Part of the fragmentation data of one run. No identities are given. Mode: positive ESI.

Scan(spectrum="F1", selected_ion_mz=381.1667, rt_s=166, MZ=[111.059, 113.103, 117.087, 123.082, 139.051, 140.066, 145.103, 167.033, 209.116, 222.116, 237.066, 282.175, 290.121, 319.169, 324.894, 334.176, 335.136, 345.177, 357.184, 363.147, 363.185, 381.166], intensity=[205, 199, 196, 151, 157, 202, 163, 166, 154, 172, 166, 178, 178, 157, 157, 169, 175, 232, 199, 241, 323, 999])

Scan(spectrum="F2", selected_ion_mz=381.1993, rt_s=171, MZ=[107.080, 163.090, 165.058, 183.092, 225.053, 241.158, 277.102, 281.134, 300.196, 313.198, 313.374, 321.171, 329.162, 336.199, 345.145, 345.208, 361.220, 363.320, 364.192, 379.156, 379.199, 381.203], intensity=[143, 143, 210, 186, 226, 183, 190, 140, 200, 133, 166, 236, 133, 153, 166, 223, 156, 163, 196, 133, 163, 999])

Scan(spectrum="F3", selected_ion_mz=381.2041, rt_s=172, MZ=[97.061, 109.043, 115.112, 121.037, 123.086, 163.088, 175.135, 190.071, 246.076, 265.168, 303.120, 305.197, 338.174, 342.965, 345.144, 346.139, 353.149, 361.121, 363.156, 364.271, 365.281, 379.238], intensity=[524, 623, 435, 425, 653, 386, 505, 643, 574, 406, 485, 386, 386, 416, 930, 396, 445, 564, 999, 495, 396, 614])

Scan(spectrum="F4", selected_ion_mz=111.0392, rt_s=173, MZ=[87.004, 93.043, 99.015, 100.035], intensity=[788, 830, 999, 943])

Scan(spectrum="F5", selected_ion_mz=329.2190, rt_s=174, MZ=[116.072, 149.058, 151.044, 151.070, 155.111, 158.088, 159.073, 165.068, 175.122, 191.136, 193.125, 200.085, 212.078, 219.080, 236.094, 250.099, 251.065, 295.171, 302.103, 311.138, 313.136, 329.219], intensity=[205, 191, 155, 158, 253, 267, 172, 183, 177, 152, 205, 194, 183, 163, 166, 158, 163, 217, 180, 293, 166, 999])

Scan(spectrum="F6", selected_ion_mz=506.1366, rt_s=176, MZ=[105.069, 114.101, 125.032, 139.075, 144.065, 210.149, 211.081, 230.100, 244.140, 278.089, 302.162, 309.099, 317.101, 321.139, 329.140, 341.109, 359.073, 364.172, 398.218, 471.098, 471.228, 506.129], intensity=[448, 492, 448, 345, 492, 360, 345, 411, 375, 411, 360, 485, 360, 345, 397, 448, 397, 419, 426, 367, 448, 999])

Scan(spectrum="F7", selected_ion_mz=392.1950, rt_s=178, MZ=[149.021, 160.060, 167.031, 169.108, 175.098, 185.958, 219.103, 221.042, 223.081, 242.144, 260.153, 261.153, 262.153, 287.183, 323.148, 334.009, 347.186, 361.170, 373.163, 377.324, 390.169, 392.191], intensity=[266, 182, 126, 126, 131, 131, 162, 137, 126, 126, 999, 415, 147, 152, 131, 129, 190, 185, 131, 182, 154, 812])

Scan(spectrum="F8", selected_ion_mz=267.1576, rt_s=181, MZ=[99.045, 173.113, 175.030, 178.089, 183.006, 183.138, 185.129, 186.069, 187.128, 191.104, 191.141, 209.121, 211.092, 231.141, 238.099, 249.107, 249.154, 249.188, 250.121, 250.159, 251.138, 267.155], intensity=[156, 91, 109, 133, 148, 122, 138, 122, 151, 114, 154, 195, 99, 112, 135, 133, 148, 127, 78, 70, 148, 999])

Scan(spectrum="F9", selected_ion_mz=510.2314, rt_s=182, MZ=[155.071, 162.066, 163.075, 181.050, 182.051, 206.088, 213.087, 219.103, 240.069, 241.068, 258.072, 259.088, 317.148, 325.092, 325.127, 343.106, 405.131, 427.195, 463.206, 473.177, 501.257, 507.503], intensity=[195, 169, 396, 999, 285, 157, 184, 303, 172, 186, 184, 175, 181, 195, 210, 256, 227, 207, 160, 181, 160, 163])

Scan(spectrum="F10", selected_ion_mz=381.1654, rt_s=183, MZ=[79.008, 138.066, 163.075, 164.077, 188.144, 259.149, 269.083, 281.147, 301.165, 308.188, 309.152, 317.162, 324.321, 327.179, 346.143, 347.157, 363.155, 363.232, 364.157, 371.060, 379.205, 381.164], intensity=[297, 430, 363, 388, 291, 351, 454, 291, 303, 291, 303, 309, 333, 315, 297, 460, 999, 339, 551, 297, 557, 939])

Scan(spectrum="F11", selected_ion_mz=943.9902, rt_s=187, MZ=[170.899, 183.063, 220.108, 236.137, 297.128, 309.155, 341.043, 365.171, 422.143, 446.972, 492.161, 551.186, 563.156, 579.195, 603.206, 628.201, 679.134, 743.244, 792.754, 798.698, 940.999, 943.989], intensity=[500, 483, 387, 459, 330, 362, 403, 419, 403, 427, 395, 387, 540, 354, 999, 330, 346, 403, 338, 362, 346, 902])

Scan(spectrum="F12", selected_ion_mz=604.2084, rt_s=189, MZ=[117.072, 139.075, 165.023, 184.899, 185.044, 197.082, 228.165, 230.115, 243.125, 263.158, 276.193, 329.129, 337.133, 349.197, 362.059, 440.143, 441.143, 460.156, 485.161, 545.340, 602.317, 604.210], intensity=[221, 270, 274, 242, 229, 274, 225, 307, 225, 283, 254, 274, 262, 278, 274, 242, 242, 246, 246, 258, 225, 999])

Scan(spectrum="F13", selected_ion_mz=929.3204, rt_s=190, MZ=[181.067, 205.056, 265.111, 273.112, 279.158, 326.153, 348.158, 355.035, 361.103, 404.176, 534.710, 558.167, 567.944, 575.013, 601.047, 603.205, 604.205, 630.311, 926.130, 927.141, 927.305, 927.426], intensity=[443, 634, 487, 443, 495, 530, 478, 408, 434, 669, 400, 999, 434, 443, 530, 860, 513, 469, 400, 408, 400, 417])

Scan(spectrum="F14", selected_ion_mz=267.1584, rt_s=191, MZ=[95.081, 96.922, 101.061, 103.051, 115.076, 135.085, 175.069, 191.105, 202.047, 209.115, 213.017, 227.070, 231.152, 244.995, 245.076, 245.125, 249.144, 251.087, 251.125, 251.185, 263.081, 267.162], intensity=[574, 684, 537, 472, 500, 638, 453, 518, 583, 999, 444, 527, 564, 426, 518, 509, 666, 426, 537, 518, 555, 906])

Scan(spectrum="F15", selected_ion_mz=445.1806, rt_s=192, MZ=[101.063, 118.085, 127.111, 151.078, 183.219, 184.105, 189.109, 218.052, 239.094, 245.035, 255.056, 274.142, 353.149, 362.006, 369.205, 371.222, 393.184, 413.177, 425.204, 442.913, 443.143, 445.182], intensity=[203, 179, 182, 186, 210, 179, 189, 228, 193, 182, 196, 186, 193, 224, 200, 231, 189, 200, 210, 231, 189, 999])

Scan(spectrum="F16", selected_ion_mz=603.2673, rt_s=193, MZ=[169.074, 181.046, 181.119, 199.099, 263.165, 279.011, 281.091, 290.104, 307.169, 321.161, 324.142, 327.206, 339.129, 355.095, 357.012, 377.116, 387.118, 395.202, 405.187, 415.165, 473.700, 569.244], intensity=[433, 518, 471, 528, 500, 433, 481, 537, 443, 452, 481, 537, 556, 547, 566, 500, 490, 462, 556, 999, 547, 462])

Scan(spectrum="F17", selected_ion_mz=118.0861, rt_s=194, MZ=[116.964, 117.054, 118.086], intensity=[283, 385, 999])

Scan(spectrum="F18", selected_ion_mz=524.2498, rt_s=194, MZ=[83.020, 95.048, 139.044, 181.051, 189.124, 209.079, 216.124, 223.053, 227.121, 243.051, 280.092, 287.125, 331.153, 332.150, 366.102, 369.667, 397.113, 451.316, 477.215, 488.243, 494.788, 510.198], intensity=[591, 456, 464, 743, 392, 616, 416, 416, 440, 559, 464, 711, 999, 376, 591, 400, 392, 392, 448, 376, 488, 431])

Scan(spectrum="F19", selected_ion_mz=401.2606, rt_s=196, MZ=[89.059, 121.100, 129.059, 133.085, 134.089, 184.097, 186.117, 204.911, 205.164, 221.130, 231.135, 243.153, 247.059, 252.055, 283.171, 301.147, 325.220, 381.172, 383.209, 384.240, 392.755, 399.231], intensity=[276, 228, 276, 280, 210, 206, 241, 219, 237, 250, 215, 241, 241, 223, 241, 219, 210, 350, 219, 999, 250, 250])

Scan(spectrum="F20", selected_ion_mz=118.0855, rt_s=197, MZ=[101.127, 118.087], intensity=[233, 999])

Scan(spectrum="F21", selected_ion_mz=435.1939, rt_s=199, MZ=[107.048, 108.057, 133.068, 137.094, 139.052, 141.075, 175.077, 181.048, 250.071, 265.142, 299.160, 302.166, 317.165, 321.143, 327.242, 335.081, 374.191, 385.340, 391.055, 399.228, 413.149, 435.190], intensity=[261, 128, 149, 115, 229, 149, 133, 115, 99, 144, 131, 119, 101, 149, 119, 99, 101, 149, 124, 101, 103, 999])

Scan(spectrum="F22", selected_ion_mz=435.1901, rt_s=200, MZ=[107.049, 133.064, 139.051, 152.076, 174.124, 181.051, 185.018, 187.071, 191.075, 205.019, 205.088, 245.153, 369.144, 377.201, 381.118, 383.232, 391.173, 391.236, 396.863, 399.137, 400.209, 435.191], intensity=[295, 195, 614, 209, 257, 209, 219, 247, 262, 252, 238, 219, 219, 214, 247, 228, 243, 219, 205, 300, 176, 999])

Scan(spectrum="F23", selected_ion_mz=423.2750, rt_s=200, MZ=[89.063, 105.110, 133.081, 150.051, 155.080, 168.058, 177.110, 195.097, 196.059, 205.070, 273.148, 295.127, 315.179, 327.073, 328.167, 338.770, 339.103, 362.252, 375.754, 406.256, 414.755, 414.782], intensity=[618, 450, 397, 526, 374, 519, 839, 427, 564, 435, 480, 412, 473, 381, 557, 999, 420, 519, 480, 366, 633, 618])

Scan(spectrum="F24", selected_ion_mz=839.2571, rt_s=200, MZ=[151.042, 169.055, 181.049, 183.065, 185.080, 227.088, 275.099, 296.135, 297.131, 343.104, 391.035, 417.256, 491.158, 497.185, 498.186, 500.204, 527.175, 543.990, 551.102, 552.868, 665.413, 729.220], intensity=[656, 414, 999, 325, 484, 420, 363, 369, 325, 401, 369, 331, 375, 414, 331, 369, 363, 337, 331, 331, 356, 344])

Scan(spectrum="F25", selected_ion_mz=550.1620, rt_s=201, MZ=[97.995, 128.139, 163.042, 165.058, 181.056, 187.084, 205.130, 206.128, 233.075, 321.221, 337.099, 343.164, 351.179, 365.186, 431.136, 459.214, 467.154, 484.779, 490.182, 505.288, 526.985, 538.491], intensity=[494, 597, 505, 453, 639, 484, 566, 628, 525, 639, 700, 484, 443, 453, 566, 484, 762, 669, 453, 433, 999, 566])

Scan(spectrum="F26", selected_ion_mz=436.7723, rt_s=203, MZ=[103.035, 105.034, 131.088, 149.060, 167.077, 177.085, 181.043, 201.056, 211.101, 220.994, 221.121, 228.130, 249.108, 267.114, 293.122, 307.141, 333.122, 339.283, 398.877, 422.172, 428.268, 435.231], intensity=[215, 223, 223, 219, 200, 212, 208, 241, 999, 208, 215, 249, 516, 219, 238, 223, 234, 204, 204, 212, 241, 394])

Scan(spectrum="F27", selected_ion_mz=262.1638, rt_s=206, MZ=[85.028, 111.041, 121.106, 125.061, 131.086, 143.996, 145.098, 153.127, 163.118, 181.120, 191.106, 192.106, 209.111, 212.090, 217.083, 227.049, 227.129, 228.131, 245.150, 246.138, 246.182, 251.166], intensity=[655, 317, 386, 220, 324, 262, 407, 207, 296, 834, 379, 310, 420, 262, 393, 324, 999, 448, 400, 276, 420, 551])

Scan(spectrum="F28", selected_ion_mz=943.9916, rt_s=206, MZ=[211.133, 217.228, 218.977, 283.147, 308.369, 328.105, 337.107, 361.117, 379.176, 407.130, 492.165, 503.172, 532.217, 607.051, 611.959, 618.977, 713.039, 731.148, 841.413, 892.068, 924.914, 943.982], intensity=[285, 232, 299, 265, 246, 198, 236, 241, 241, 236, 304, 275, 222, 222, 208, 323, 208, 232, 222, 236, 227, 999])

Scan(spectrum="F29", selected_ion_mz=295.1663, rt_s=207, MZ=[83.083, 97.987, 122.041, 129.059, 139.111, 143.074, 149.094, 153.088, 161.103, 173.136, 203.105, 211.029, 233.228, 237.106, 241.139, 258.078, 259.152, 259.757, 271.014, 277.154, 293.193, 295.167], intensity=[291, 375, 309, 333, 630, 505, 357, 315, 291, 333, 345, 309, 351, 327, 357, 380, 351, 309, 309, 749, 315, 999])

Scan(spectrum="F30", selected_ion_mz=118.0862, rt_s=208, MZ=[107.514, 118.087], intensity=[348, 999])

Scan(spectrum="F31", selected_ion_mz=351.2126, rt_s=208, MZ=[127.113, 180.880, 191.064, 202.101, 219.124, 236.097, 253.107, 276.136, 288.157, 291.039, 293.139, 295.154, 298.074, 305.190, 308.132, 314.357, 321.192, 324.063, 333.226, 335.183, 349.260, 351.213], intensity=[199, 203, 172, 199, 211, 156, 273, 222, 203, 152, 144, 133, 238, 187, 234, 156, 242, 199, 199, 191, 273, 999])

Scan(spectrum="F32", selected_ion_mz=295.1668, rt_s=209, MZ=[121.053, 121.105, 127.115, 136.968, 158.971, 159.121, 161.079, 161.131, 162.109, 175.104, 179.106, 185.015, 189.085, 193.122, 194.980, 213.110, 221.127, 231.885, 240.189, 277.119, 277.156, 295.164], intensity=[434, 408, 245, 283, 264, 327, 339, 283, 358, 245, 333, 295, 295, 245, 251, 258, 352, 452, 333, 308, 999, 748])

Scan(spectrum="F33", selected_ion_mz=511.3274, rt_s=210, MZ=[89.060, 119.057, 119.085, 125.095, 133.090, 137.056, 139.077, 143.105, 176.992, 233.083, 251.097, 254.136, 259.126, 274.181, 363.175, 364.992, 382.750, 423.873, 494.305, 502.834, 503.315, 509.264], intensity=[999, 424, 447, 522, 787, 477, 492, 401, 568, 568, 462, 469, 424, 439, 454, 462, 598, 416, 454, 439, 560, 462])

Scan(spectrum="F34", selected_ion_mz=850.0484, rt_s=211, MZ=[178.105, 192.044, 227.001, 243.944, 287.230, 299.924, 320.089, 323.176, 375.115, 389.154, 391.173, 393.228, 476.178, 523.953, 531.002, 665.238, 677.234, 695.697, 789.997, 806.210, 807.996, 850.056], intensity=[239, 239, 217, 213, 206, 323, 235, 162, 231, 191, 202, 162, 173, 158, 195, 198, 290, 198, 165, 198, 999, 250])

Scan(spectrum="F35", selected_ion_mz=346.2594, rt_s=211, MZ=[107.082, 149.066, 167.100, 175.072, 178.078, 182.112, 194.176, 202.166, 205.116, 211.147, 211.173, 229.157, 234.189, 248.085, 253.158, 273.175, 293.210, 302.874, 311.186, 313.205, 329.201, 331.170], intensity=[666, 462, 555, 564, 462, 472, 897, 490, 416, 426, 416, 462, 546, 481, 426, 472, 870, 500, 435, 999, 500, 398])

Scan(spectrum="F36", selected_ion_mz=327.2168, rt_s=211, MZ=[101.057, 107.090, 133.083, 133.101, 135.083, 193.120, 201.008, 202.132, 211.069, 212.159, 216.151, 221.106, 275.189, 281.111, 291.097, 291.162, 292.003, 293.176, 309.165, 309.214, 311.168, 317.668], intensity=[558, 504, 558, 468, 567, 594, 567, 621, 423, 558, 423, 792, 621, 432, 459, 603, 495, 999, 396, 594, 441, 450])

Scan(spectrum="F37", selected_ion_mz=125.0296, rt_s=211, MZ=[101.531], intensity=[999])

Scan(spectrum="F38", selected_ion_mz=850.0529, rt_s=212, MZ=[173.990, 177.098, 219.101, 257.931, 281.084, 299.931, 307.134, 371.156, 398.238, 413.137, 413.929, 437.129, 461.013, 507.243, 515.185, 529.194, 583.960, 675.988, 784.080, 808.000, 808.998, 819.404], intensity=[202, 255, 214, 190, 202, 218, 235, 222, 186, 190, 198, 210, 190, 202, 186, 239, 198, 226, 214, 999, 295, 218])

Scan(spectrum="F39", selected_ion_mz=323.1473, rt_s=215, MZ=[98.062, 115.076, 175.135, 193.089, 215.018, 215.143, 240.843, 241.778, 251.111, 254.142, 263.132, 277.155, 277.221, 293.180, 298.095, 304.107, 305.176, 307.253, 313.159, 316.121, 321.114, 323.149], intensity=[175, 161, 172, 144, 123, 161, 112, 118, 169, 146, 166, 204, 158, 135, 129, 184, 190, 138, 201, 138, 112, 999])

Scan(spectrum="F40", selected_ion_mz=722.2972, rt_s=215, MZ=[107.043, 117.087, 150.938, 167.071, 181.050, 182.051, 199.065, 219.094, 279.174, 287.126, 325.093, 331.090, 331.156, 343.101, 344.122, 357.143, 371.167, 387.219, 580.339, 674.276, 711.405, 719.402], intensity=[189, 198, 229, 204, 999, 309, 250, 186, 182, 260, 260, 213, 306, 678, 250, 198, 179, 257, 220, 254, 201, 238])

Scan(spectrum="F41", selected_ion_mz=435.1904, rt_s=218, MZ=[93.072, 105.071, 121.038, 138.066, 139.042, 149.134, 167.092, 171.107, 175.122, 219.113, 249.122, 251.131, 279.184, 325.102, 329.695, 337.107, 360.030, 399.231, 403.245, 417.191, 418.171, 435.191], intensity=[662, 718, 617, 606, 707, 617, 718, 629, 729, 561, 516, 696, 640, 527, 606, 651, 505, 527, 584, 808, 550, 999])

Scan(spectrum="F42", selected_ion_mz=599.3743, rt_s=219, MZ=[89.063, 91.073, 100.080, 133.086, 134.094, 147.877, 177.066, 177.111, 207.134, 210.094, 265.142, 289.238, 307.124, 341.145, 348.725, 373.165, 386.082, 431.829, 568.855, 590.865, 597.358, 599.375], intensity=[581, 509, 590, 527, 672, 554, 781, 881, 527, 681, 999, 518, 545, 608, 572, 545, 618, 563, 563, 645, 936, 545])

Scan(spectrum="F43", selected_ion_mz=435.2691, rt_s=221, MZ=[124.118, 128.858, 133.089, 167.103, 208.067, 217.145, 229.102, 234.118, 235.129, 254.152, 274.194, 296.176, 307.168, 308.159, 308.182, 363.247, 376.209, 417.171, 418.882, 419.305, 433.218, 435.268], intensity=[429, 407, 466, 377, 385, 400, 429, 385, 488, 466, 584, 474, 644, 385, 414, 474, 414, 437, 392, 488, 533, 999])

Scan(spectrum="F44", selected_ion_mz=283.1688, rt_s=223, MZ=[94.932, 107.049, 107.067, 108.055, 133.067, 142.839, 151.110, 165.089, 189.121, 190.131, 190.153, 208.131, 239.152, 247.243, 252.185, 262.124, 281.147, 283.172], intensity=[45, 999, 500, 500, 363, 288, 492, 424, 379, 295, 340, 477, 303, 235, 492, 439, 220, 908])

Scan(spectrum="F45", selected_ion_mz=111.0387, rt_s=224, MZ=[88.021, 98.507, 99.017, 100.526, 109.517], intensity=[999, 441, 411, 478, 382])

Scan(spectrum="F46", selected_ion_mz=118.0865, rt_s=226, MZ=[113.961, 118.085], intensity=[281, 999])

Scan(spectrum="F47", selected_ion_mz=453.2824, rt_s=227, MZ=[108.086, 111.016, 115.040, 125.093, 133.087, 155.099, 157.081, 176.102, 243.097, 252.080, 261.130, 281.130, 285.161, 328.318, 333.043, 352.190, 407.266, 435.132, 437.225, 451.226, 451.269, 453.284], intensity=[290, 546, 285, 285, 320, 354, 401, 314, 302, 337, 343, 320, 412, 349, 337, 308, 314, 325, 290, 366, 540, 999])

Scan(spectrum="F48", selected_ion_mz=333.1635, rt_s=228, MZ=[107.048, 107.088, 109.068, 125.064, 130.086, 133.062, 149.059, 150.072, 161.080, 183.103, 184.983, 189.020, 223.065, 255.132, 263.194, 280.135, 290.927, 297.152, 315.242, 320.242, 331.152, 331.210], intensity=[443, 500, 362, 387, 500, 427, 999, 612, 379, 419, 435, 403, 362, 362, 387, 354, 354, 443, 419, 362, 387, 387])

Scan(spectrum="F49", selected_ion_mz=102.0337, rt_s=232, MZ=[88.024, 97.025], intensity=[999, 122])

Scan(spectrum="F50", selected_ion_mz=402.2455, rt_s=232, MZ=[85.028, 86.072, 176.052, 181.120, 183.103, 187.041, 221.003, 235.090, 244.146, 288.113, 293.098, 306.073, 313.177, 325.020, 331.181, 342.163, 349.201, 365.194, 383.146, 385.075, 385.223, 386.250], intensity=[443, 368, 631, 481, 571, 368, 368, 406, 390, 451, 428, 406, 390, 376, 421, 428, 999, 466, 413, 383, 383, 601])

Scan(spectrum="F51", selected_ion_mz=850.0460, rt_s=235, MZ=[125.059, 165.086, 207.057, 229.103, 274.049, 299.962, 317.952, 347.112, 351.101, 354.159, 445.012, 470.072, 470.141, 551.065, 568.320, 570.682, 621.359, 637.212, 675.978, 808.004, 808.982, 850.044], intensity=[259, 305, 248, 321, 264, 238, 248, 269, 269, 269, 274, 290, 274, 280, 280, 254, 305, 290, 471, 999, 243, 336])

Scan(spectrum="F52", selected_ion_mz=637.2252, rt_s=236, MZ=[107.051, 167.069, 168.101, 177.084, 191.067, 202.135, 205.042, 220.141, 221.133, 273.139, 319.183, 323.141, 331.163, 413.242, 440.210, 482.790, 593.700, 599.172, 599.936, 621.259, 635.302, 637.220], intensity=[580, 535, 794, 518, 642, 535, 589, 446, 508, 518, 446, 500, 482, 526, 580, 482, 508, 473, 446, 508, 455, 999])

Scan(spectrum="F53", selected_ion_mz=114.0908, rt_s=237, MZ=[95.050, 114.090], intensity=[220, 999])

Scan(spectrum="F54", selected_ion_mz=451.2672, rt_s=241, MZ=[89.058, 139.050, 140.069, 143.110, 206.154, 223.041, 229.157, 250.046, 257.124, 267.159, 271.102, 275.153, 314.092, 327.127, 366.026, 397.223, 400.976, 401.231, 431.227, 433.248, 449.256, 451.266], intensity=[500, 587, 420, 555, 420, 412, 420, 436, 507, 650, 428, 412, 444, 420, 452, 452, 428, 420, 999, 539, 753, 912])

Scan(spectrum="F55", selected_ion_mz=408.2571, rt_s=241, MZ=[141.096, 157.088, 175.096, 188.102, 191.113, 199.102, 211.133, 217.140, 227.124, 228.129, 231.062, 245.140, 254.187, 271.161, 289.150, 347.241, 357.128, 368.903, 373.223, 374.222, 389.272, 393.717], intensity=[224, 717, 264, 305, 211, 206, 251, 296, 206, 233, 215, 524, 202, 264, 211, 206, 269, 224, 999, 367, 233, 242])

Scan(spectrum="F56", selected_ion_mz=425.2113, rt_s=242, MZ=[101.057, 115.116, 153.093, 161.080, 223.133, 242.004, 243.128, 245.150, 267.110, 271.714, 276.097, 310.162, 360.226, 366.273, 368.979, 371.190, 379.280, 383.251, 391.283, 407.194, 423.214, 425.211], intensity=[586, 624, 577, 567, 567, 528, 586, 490, 509, 577, 461, 586, 461, 547, 567, 461, 577, 557, 471, 528, 528, 999])

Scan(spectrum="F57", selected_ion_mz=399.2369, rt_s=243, MZ=[95.088, 119.087, 125.095, 128.058, 136.074, 137.096, 168.145, 238.197, 239.118, 263.042, 319.090, 321.203, 323.073, 349.208, 355.012, 363.247, 365.198, 379.222, 381.079, 385.363, 397.219, 399.236], intensity=[374, 295, 261, 207, 221, 251, 428, 364, 285, 182, 182, 246, 212, 290, 212, 212, 295, 202, 266, 295, 207, 999])

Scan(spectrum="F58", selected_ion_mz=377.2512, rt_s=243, MZ=[93.012, 111.080, 127.106, 137.094, 143.079, 145.069, 147.107, 189.096, 193.142, 217.142, 218.142, 253.205, 267.185, 273.132, 290.178, 306.222, 331.213, 341.226, 343.204, 360.249, 367.690, 375.172], intensity=[524, 347, 524, 425, 397, 340, 326, 369, 333, 999, 354, 340, 376, 453, 312, 298, 453, 390, 361, 354, 383, 319])

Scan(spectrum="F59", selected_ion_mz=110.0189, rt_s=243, MZ=[79.018, 88.021, 88.085, 102.033], intensity=[999, 855, 337, 602])

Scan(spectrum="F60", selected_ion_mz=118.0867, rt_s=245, MZ=[76.773, 118.086], intensity=[169, 999])

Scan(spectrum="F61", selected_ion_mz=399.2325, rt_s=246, MZ=[112.911, 115.078, 127.115, 157.096, 168.104, 182.117, 189.091, 194.126, 223.137, 275.047, 283.164, 307.162, 311.220, 336.184, 346.220, 347.182, 348.113, 367.941, 379.307, 381.277, 381.339, 399.233], intensity=[331, 313, 408, 378, 296, 349, 301, 378, 331, 284, 390, 301, 313, 301, 390, 349, 408, 384, 319, 296, 402, 999])

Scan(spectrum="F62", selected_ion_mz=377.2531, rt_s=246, MZ=[89.056, 99.122, 107.092, 143.103, 144.108, 157.104, 193.086, 195.097, 217.148, 227.136, 228.135, 233.079, 240.152, 240.926, 253.180, 287.189, 315.094, 322.251, 325.224, 326.688, 345.170, 359.238], intensity=[384, 293, 419, 307, 349, 342, 370, 349, 999, 426, 377, 314, 370, 440, 370, 363, 328, 454, 307, 349, 419, 657])

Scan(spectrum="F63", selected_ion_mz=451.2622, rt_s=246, MZ=[125.030, 151.114, 152.113, 179.066, 212.052, 213.119, 216.148, 228.014, 293.112, 335.183, 366.208, 375.207, 390.253, 398.159, 403.197, 435.182, 448.238, 449.216, 449.256, 449.284, 449.324, 451.264], intensity=[378, 480, 354, 503, 346, 488, 425, 346, 417, 354, 440, 440, 417, 378, 378, 401, 385, 354, 661, 425, 480, 999])

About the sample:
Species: Homo sapiens
Mass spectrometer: maXis
Treatment: common beauty products applied
Time: week 6.5
Method: C18 positive ESI, maXis Q-TOF
Material: skin swab, Arm
Clinical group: healthy
Dataset: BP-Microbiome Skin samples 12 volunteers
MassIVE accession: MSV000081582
